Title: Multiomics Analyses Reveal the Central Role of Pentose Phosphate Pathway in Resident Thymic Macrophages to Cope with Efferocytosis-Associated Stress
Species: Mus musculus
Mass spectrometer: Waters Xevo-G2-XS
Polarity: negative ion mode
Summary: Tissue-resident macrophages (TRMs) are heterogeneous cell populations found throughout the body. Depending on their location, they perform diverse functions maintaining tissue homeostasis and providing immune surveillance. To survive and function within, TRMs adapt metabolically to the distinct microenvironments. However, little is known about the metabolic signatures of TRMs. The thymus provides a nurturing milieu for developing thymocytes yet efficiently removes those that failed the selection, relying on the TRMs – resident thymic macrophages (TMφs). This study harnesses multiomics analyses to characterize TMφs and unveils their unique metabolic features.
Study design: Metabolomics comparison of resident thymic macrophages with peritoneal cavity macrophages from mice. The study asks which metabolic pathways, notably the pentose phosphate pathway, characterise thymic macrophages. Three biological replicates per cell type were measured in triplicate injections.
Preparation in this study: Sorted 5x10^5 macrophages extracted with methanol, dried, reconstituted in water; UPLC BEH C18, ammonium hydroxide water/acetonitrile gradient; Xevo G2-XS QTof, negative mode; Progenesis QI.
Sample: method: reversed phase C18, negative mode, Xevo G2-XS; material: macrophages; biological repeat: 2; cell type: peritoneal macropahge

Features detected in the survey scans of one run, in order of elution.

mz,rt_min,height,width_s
162.960,7.09,2.4e3,27
162.960,7.22,2.2e3,108
99.926,7.22,1.7e3,33
272.883,7.25,2.0e3,46
194.946,7.37,2.3e3,26
194.952,7.40,2.1e3,14
196.904,7.40,2.1e3,26
180.840,7.40,1.5e3,73
196.905,7.47,2.0e3,24
146.966,7.83,2.0e3,23
194.952,7.83,1.9e3,68
93.973,8.08,1.2e3,5
406.899,8.36,1.3e3,5
93.973,8.39,1.2e3,6
232.939,8.54,2.1e3,17
272.882,8.58,1.6e3,25
